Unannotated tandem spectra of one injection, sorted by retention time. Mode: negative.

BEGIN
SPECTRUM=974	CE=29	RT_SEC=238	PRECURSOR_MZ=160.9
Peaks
> 116.9 | 999
> 131.0 | 868
> 133.0 | 517
> 100.8 | 392
> 96.8 | 353
> 161.0 | 345
> 116.2 | 342
> 88.8 | 274
> 112.9 | 261
> 72.8 | 228
> 142.6 | 196
> 82.7 | 161
> 129.9 | 128
> 58.7 | 105
> 132.3 | 105
> 70.8 | 104
> 114.9 | 102
> 84.7 | 89
> 124.8 | 80
> 86.7 | 63
> 117.9 | 59
> 140.7 | 52
END

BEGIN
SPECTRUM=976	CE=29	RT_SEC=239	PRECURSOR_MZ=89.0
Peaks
> 88.8 | 999
> 74.9 | 1
END

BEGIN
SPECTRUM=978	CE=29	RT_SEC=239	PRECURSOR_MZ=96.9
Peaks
> 96.7 | 999
> 52.8 | 30
END

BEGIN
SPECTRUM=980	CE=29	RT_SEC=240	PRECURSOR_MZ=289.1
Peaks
> 245.0 | 999
> 246.2 | 179
END

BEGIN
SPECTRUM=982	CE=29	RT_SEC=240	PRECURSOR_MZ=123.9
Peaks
> 61.8 | 999
> 123.7 | 878
> 79.6 | 787
> 104.8 | 131
> 103.7 | 96
> 59.8 | 45
END

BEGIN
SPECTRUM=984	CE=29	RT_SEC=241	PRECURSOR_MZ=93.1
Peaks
> 92.9 | 999
> 92.3 | 263
END

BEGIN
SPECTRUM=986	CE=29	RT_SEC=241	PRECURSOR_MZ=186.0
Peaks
> 166.9 | 999
> 168.0 | 709
> 166.1 | 640
> 146.9 | 579
> 124.9 | 468
> 123.9 | 464
> 147.9 | 456
> 141.0 | 412
> 90.8 | 312
> 92.8 | 287
> 91.7 | 280
> 116.9 | 223
> 115.9 | 220
> 123.0 | 202
> 141.7 | 168
> 148.9 | 158
> 121.9 | 156
> 145.9 | 121
> 154.9 | 121
> 186.0 | 101
> 169.0 | 96
> 89.8 | 95
END

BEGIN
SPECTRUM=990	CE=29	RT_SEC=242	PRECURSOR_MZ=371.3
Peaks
> 160.8 | 999
> 209.1 | 260
> 158.9 | 154
> 112.8 | 151
END

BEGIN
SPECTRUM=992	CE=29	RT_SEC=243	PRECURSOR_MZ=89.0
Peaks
> 88.7 | 999
> 88.1 | 225
END

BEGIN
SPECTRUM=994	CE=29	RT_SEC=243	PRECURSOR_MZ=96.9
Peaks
> 96.7 | 999
> 52.7 | 32
END

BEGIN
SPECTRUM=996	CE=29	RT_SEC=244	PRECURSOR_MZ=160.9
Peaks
> 116.6 | 999
> 130.9 | 508
> 132.9 | 404
> 113.0 | 291
> 160.9 | 290
> 72.8 | 232
> 100.8 | 223
> 96.8 | 202
> 88.8 | 200
> 129.9 | 183
> 142.9 | 166
> 99.0 | 128
> 58.8 | 128
> 82.8 | 122
> 115.0 | 102
> 70.8 | 91
> 84.8 | 80
> 129.1 | 77
> 86.7 | 61
> 118.1 | 48
> 102.7 | 41
END

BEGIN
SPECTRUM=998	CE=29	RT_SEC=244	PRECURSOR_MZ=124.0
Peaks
> 61.6 | 999
> 123.8 | 760
> 79.8 | 652
> 79.1 | 145
> 90.7 | 143
> 104.8 | 88
> 59.8 | 49
END

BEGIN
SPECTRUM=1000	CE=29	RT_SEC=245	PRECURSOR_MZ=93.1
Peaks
> 92.8 | 999
> 72.9 | 2
END

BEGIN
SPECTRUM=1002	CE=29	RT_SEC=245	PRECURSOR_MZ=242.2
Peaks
> 225.1 | 999
> 181.0 | 637
> 226.2 | 126
> 182.1 | 82
> 224.3 | 63
END

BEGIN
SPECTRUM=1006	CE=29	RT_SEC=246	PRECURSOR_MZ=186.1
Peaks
> 166.9 | 999
> 148.0 | 620
> 168.0 | 557
> 146.9 | 420
> 124.8 | 401
> 123.9 | 345
> 91.7 | 283
> 165.9 | 278
> 140.9 | 277
> 92.9 | 274
> 90.7 | 217
> 149.0 | 187
> 122.8 | 182
> 115.9 | 175
> 116.9 | 143
> 154.1 | 115
> 89.7 | 109
> 121.9 | 108
> 169.0 | 102
> 141.9 | 100
> 145.9 | 97
> 88.7 | 92
END

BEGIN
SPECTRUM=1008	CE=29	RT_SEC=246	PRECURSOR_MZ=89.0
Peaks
> 88.7 | 999
> 87.7 | 97
END

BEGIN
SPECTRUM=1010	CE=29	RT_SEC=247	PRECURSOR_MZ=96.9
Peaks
> 96.7 | 999
> 52.7 | 30
END

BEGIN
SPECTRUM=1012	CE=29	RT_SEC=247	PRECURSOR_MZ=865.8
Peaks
> 829.5 | 999
> 838.9 | 132
> 803.5 | 89
> 827.3 | 83
> 816.7 | 78
> 511.6 | 76
> 815.4 | 71
> 834.0 | 62
> 673.0 | 62
> 732.0 | 56
> 704.3 | 55
> 418.5 | 48
> 635.3 | 46
> 833.4 | 44
END

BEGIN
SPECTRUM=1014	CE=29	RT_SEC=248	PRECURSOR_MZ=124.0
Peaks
> 61.7 | 999
> 79.6 | 794
> 123.8 | 733
> 104.8 | 148
> 90.8 | 72
> 103.9 | 58
> 59.9 | 57
> 106.1 | 47
END

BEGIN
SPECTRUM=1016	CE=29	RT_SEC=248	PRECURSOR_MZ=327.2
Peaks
> 170.9 | 999
> 229.1 | 333
> 291.2 | 329
> 309.2 | 222
> 211.0 | 162
> 201.1 | 152
> 239.1 | 119
> 172.0 | 105
> 221.1 | 77
> 292.3 | 63
> 209.0 | 48
> 310.3 | 45
> 247.1 | 43
> 200.2 | 42
> 273.3 | 42
> 230.1 | 41
END

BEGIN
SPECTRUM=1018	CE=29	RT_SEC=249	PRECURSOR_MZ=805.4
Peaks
> 773.4 | 999
> 774.4 | 131
END

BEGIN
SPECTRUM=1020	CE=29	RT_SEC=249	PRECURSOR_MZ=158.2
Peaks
> 158.1 | 999
> 157.0 | 50
END

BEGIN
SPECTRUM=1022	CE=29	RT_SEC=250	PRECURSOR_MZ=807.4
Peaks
> 774.4 | 999
> 773.4 | 847
> 775.4 | 272
END

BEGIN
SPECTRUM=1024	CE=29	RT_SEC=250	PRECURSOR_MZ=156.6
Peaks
> 157.1 | 999
> 156.1 | 135
END

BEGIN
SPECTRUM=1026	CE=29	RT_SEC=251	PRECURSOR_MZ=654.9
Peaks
> 327.1 | 999
END

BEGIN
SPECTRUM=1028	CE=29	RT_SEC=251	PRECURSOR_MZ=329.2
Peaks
> 230.1 | 999
> 292.1 | 799
> 229.2 | 485
> 212.2 | 457
> 310.2 | 314
> 211.1 | 291
> 210.1 | 189
> 171.1 | 174
> 172.1 | 172
> 222.0 | 158
> 240.1 | 153
> 231.2 | 147
> 293.2 | 93
> 221.0 | 86
> 209.1 | 81
> 248.2 | 74
> 274.2 | 61
> 239.0 | 52
> 194.2 | 44
> 213.1 | 44
END

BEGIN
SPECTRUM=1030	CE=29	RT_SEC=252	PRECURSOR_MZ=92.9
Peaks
> 92.8 | 999
> 73.9 | 2
END

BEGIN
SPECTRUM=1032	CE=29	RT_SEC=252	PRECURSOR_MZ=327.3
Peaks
> 229.1 | 999
> 291.1 | 758
> 171.0 | 541
> 211.0 | 482
> 309.1 | 318
> 239.0 | 184
> 221.1 | 183
> 292.1 | 147
> 209.1 | 143
> 230.2 | 112
> 247.2 | 80
> 273.2 | 68
> 155.1 | 61
> 201.0 | 60
> 310.3 | 55
> 172.2 | 54
> 212.0 | 47
> 193.1 | 41
END

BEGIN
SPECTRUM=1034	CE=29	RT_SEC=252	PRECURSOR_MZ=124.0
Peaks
> 61.6 | 999
> 123.8 | 890
> 79.6 | 577
> 90.8 | 161
> 78.9 | 84
> 104.9 | 51
> 91.8 | 50
END

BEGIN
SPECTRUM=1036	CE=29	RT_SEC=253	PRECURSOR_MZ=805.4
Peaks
> 773.5 | 999
> 774.5 | 399
> 772.6 | 310
> 729.5 | 149
> 771.7 | 73
> 682.3 | 67
> 730.5 | 60
> 650.3 | 50
END

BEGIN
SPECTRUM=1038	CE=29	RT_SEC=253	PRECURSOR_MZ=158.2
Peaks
> 158.0 | 999
> 157.0 | 129
END

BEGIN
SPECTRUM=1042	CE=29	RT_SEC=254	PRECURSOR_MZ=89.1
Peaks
> 88.7 | 999
> 70.9 | 1
END

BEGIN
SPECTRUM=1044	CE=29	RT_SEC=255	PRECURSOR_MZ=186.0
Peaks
> 166.9 | 999
> 167.9 | 552
> 147.9 | 463
> 146.9 | 419
> 165.8 | 412
> 123.9 | 305
> 92.7 | 268
> 124.9 | 264
> 91.8 | 260
> 140.9 | 212
> 90.8 | 211
> 146.0 | 211
> 115.9 | 180
> 121.6 | 171
> 116.9 | 160
> 148.9 | 148
> 122.8 | 142
> 135.0 | 99
> 89.8 | 93
> 154.9 | 88
> 186.0 | 83
> 88.9 | 74
END

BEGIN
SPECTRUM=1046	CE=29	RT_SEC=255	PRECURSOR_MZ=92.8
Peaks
> 92.8 | 999
> 73.9 | 2
END

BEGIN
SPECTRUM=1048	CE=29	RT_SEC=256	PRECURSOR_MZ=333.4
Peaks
> 315.1 | 999
> 287.1 | 946
> 271.3 | 838
> 201.0 | 367
> 316.3 | 345
> 246.2 | 321
> 288.3 | 310
> 219.1 | 297
> 289.2 | 291
> 269.1 | 262
> 272.2 | 155
> 314.1 | 137
> 191.0 | 125
> 245.1 | 119
> 247.1 | 113
> 290.2 | 107
> 160.9 | 104
> 165.0 | 73
> 199.0 | 68
> 220.1 | 68
> 201.8 | 62
> 161.8 | 60
END

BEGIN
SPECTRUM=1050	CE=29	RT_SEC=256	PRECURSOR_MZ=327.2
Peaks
> 171.1 | 999
> 309.1 | 743
> 201.0 | 324
> 291.1 | 320
> 308.2 | 115
> 213.1 | 112
> 229.1 | 108
> 273.1 | 91
> 310.3 | 68
> 172.0 | 57
> 211.0 | 56
> 292.2 | 49
> 239.2 | 40
> 137.0 | 40
END

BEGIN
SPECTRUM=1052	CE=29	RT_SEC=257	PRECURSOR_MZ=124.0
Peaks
> 123.9 | 999
> 61.6 | 852
> 79.7 | 637
> 79.0 | 200
> 104.8 | 116
> 91.0 | 110
> 59.8 | 44
> 103.9 | 37
END

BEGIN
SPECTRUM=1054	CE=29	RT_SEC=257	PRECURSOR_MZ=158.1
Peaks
> 158.1 | 999
> 157.1 | 175
END

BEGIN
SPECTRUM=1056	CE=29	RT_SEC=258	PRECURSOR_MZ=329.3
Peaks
> 311.3 | 999
> 182.9 | 408
> 312.4 | 185
> 293.2 | 108
> 195.1 | 104
> 144.9 | 43
END

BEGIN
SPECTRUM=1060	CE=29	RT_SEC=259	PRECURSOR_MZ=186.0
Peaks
> 167.0 | 999
> 168.0 | 503
> 166.0 | 455
> 148.0 | 369
> 146.9 | 352
> 123.9 | 317
> 141.0 | 238
> 124.9 | 237
> 91.9 | 196
> 92.9 | 186
> 121.8 | 161
> 149.0 | 144
> 122.7 | 132
> 90.9 | 131
> 145.9 | 131
> 154.8 | 117
> 115.9 | 114
> 116.9 | 111
> 165.1 | 106
> 135.0 | 100
> 141.8 | 83
> 135.9 | 82
END

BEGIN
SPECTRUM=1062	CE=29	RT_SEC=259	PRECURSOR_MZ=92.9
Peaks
> 92.9 | 999
> 91.9 | 142
END

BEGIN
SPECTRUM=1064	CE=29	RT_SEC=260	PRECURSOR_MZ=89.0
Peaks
> 88.7 | 999
> 75.0 | 4
END

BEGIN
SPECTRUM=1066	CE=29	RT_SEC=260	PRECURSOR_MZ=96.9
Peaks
> 96.7 | 999
> 52.7 | 32
END

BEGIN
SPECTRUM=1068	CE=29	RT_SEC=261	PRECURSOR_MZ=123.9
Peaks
> 61.6 | 999
> 123.9 | 855
> 79.8 | 553
> 79.1 | 231
> 59.8 | 99
> 90.7 | 90
> 105.0 | 59
> 103.9 | 54
END

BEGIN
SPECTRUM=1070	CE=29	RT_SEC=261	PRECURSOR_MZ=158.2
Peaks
> 158.1 | 999
> 157.1 | 179
END

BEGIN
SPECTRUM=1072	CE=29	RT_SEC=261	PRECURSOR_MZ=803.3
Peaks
> 771.3 | 999
> 772.4 | 316
> 727.4 | 65
END

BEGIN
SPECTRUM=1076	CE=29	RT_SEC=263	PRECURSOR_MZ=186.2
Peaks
> 166.9 | 999
> 124.0 | 486
> 146.9 | 478
> 168.0 | 466
> 148.0 | 448
> 124.8 | 391
> 165.8 | 385
> 91.8 | 220
> 92.9 | 218
> 121.6 | 185
> 140.9 | 185
> 122.8 | 175
> 155.0 | 149
> 146.1 | 136
> 115.9 | 120
> 116.9 | 120
> 148.8 | 97
> 111.8 | 87
> 140.1 | 86
> 110.7 | 85
> 103.9 | 84
> 90.7 | 82
END

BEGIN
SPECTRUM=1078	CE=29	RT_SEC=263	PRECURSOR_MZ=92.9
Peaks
> 92.8 | 999
> 73.9 | 3
> 73.0 | 2
END

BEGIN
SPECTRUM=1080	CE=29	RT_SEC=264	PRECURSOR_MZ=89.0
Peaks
> 88.8 | 999
> 57.9 | 1
END

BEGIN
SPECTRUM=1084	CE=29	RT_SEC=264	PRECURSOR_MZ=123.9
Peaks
> 123.8 | 999
> 61.8 | 842
> 79.6 | 653
> 90.9 | 168
> 104.8 | 134
> 103.8 | 53
> 59.8 | 41
END

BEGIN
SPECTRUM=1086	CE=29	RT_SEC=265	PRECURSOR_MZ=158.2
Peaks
> 158.0 | 999
> 157.0 | 207
END

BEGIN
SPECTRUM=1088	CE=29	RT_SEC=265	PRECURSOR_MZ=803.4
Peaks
> 771.5 | 999
> 772.4 | 193
END

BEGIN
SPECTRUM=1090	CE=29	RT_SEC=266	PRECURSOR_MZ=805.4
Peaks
> 772.4 | 999
> 771.5 | 681
> 773.4 | 263
END

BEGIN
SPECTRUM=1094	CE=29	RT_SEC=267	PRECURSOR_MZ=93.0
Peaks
> 92.9 | 999
> 75.9 | 1
END

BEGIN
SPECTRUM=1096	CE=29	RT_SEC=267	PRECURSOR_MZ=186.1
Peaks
> 166.9 | 999
> 166.1 | 622
> 147.9 | 532
> 123.9 | 529
> 167.9 | 520
> 146.9 | 468
> 125.0 | 426
> 92.8 | 253
> 90.8 | 246
> 140.9 | 233
> 92.0 | 203
> 121.8 | 156
> 122.8 | 144
> 146.0 | 138
> 155.0 | 130
> 115.9 | 124
> 148.9 | 101
> 165.1 | 92
> 116.9 | 92
> 186.1 | 87
> 120.9 | 81
> 89.8 | 79
END

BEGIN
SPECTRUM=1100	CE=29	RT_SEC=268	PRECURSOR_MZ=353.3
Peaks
> 309.1 | 999
> 124.8 | 995
> 195.0 | 927
> 136.9 | 150
> 310.2 | 108
> 196.1 | 90
> 291.2 | 80
> 151.0 | 76
> 239.0 | 71
> 152.8 | 69
> 221.0 | 67
> 203.2 | 60
> 335.3 | 59
> 213.1 | 47
END

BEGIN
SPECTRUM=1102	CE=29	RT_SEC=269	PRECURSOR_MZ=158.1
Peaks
> 158.1 | 999
> 112.9 | 6
END

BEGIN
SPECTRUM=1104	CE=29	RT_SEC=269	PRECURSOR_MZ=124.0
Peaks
> 61.8 | 999
> 123.8 | 951
> 79.8 | 482
> 79.0 | 154
> 90.7 | 146
> 96.7 | 97
> 104.3 | 56
> 59.8 | 51
> 105.0 | 45
> 95.0 | 42
END

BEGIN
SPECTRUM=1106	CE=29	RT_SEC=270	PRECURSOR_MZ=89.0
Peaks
> 88.8 | 999
> 75.0 | 1
> 59.0 | 1
END

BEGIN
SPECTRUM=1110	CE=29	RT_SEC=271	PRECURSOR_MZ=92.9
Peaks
> 92.7 | 999
> 60.9 | 3
END

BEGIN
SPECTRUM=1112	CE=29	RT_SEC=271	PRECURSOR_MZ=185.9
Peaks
> 167.0 | 999
> 168.0 | 579
> 165.8 | 524
> 146.9 | 511
> 147.9 | 433
> 124.0 | 361
> 141.0 | 314
> 91.7 | 287
> 124.9 | 246
> 115.9 | 218
> 123.0 | 211
> 90.8 | 203
> 134.8 | 173
> 121.9 | 170
> 146.0 | 169
> 148.9 | 165
> 92.8 | 159
> 154.0 | 157
> 186.0 | 101
> 135.9 | 97
> 154.8 | 86
> 165.1 | 85
END

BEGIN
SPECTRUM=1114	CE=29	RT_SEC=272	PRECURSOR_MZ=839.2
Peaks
> 780.0 | 999
> 806.6 | 404
> 820.2 | 258
> 795.4 | 255
> 626.6 | 249
> 776.3 | 200
> 801.2 | 178
> 600.8 | 165
> 340.9 | 158
> 837.4 | 150
> 606.6 | 146
> 807.8 | 142
> 549.2 | 134
> 799.2 | 131
> 805.5 | 121
> 717.7 | 112
> 810.4 | 98
> 759.6 | 98
> 668.4 | 89
> 445.4 | 82
> 675.6 | 75
> 657.4 | 71
END

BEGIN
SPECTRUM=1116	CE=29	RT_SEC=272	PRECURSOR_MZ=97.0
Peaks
> 96.7 | 999
> 52.6 | 25
END

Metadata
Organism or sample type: Nicotiana tabacum
Strain: White Burley
Material: leaf
Method: LC-MS negative ion mode, Thermo LTQ
Study: M-CMV infected Nicotiana tabacum
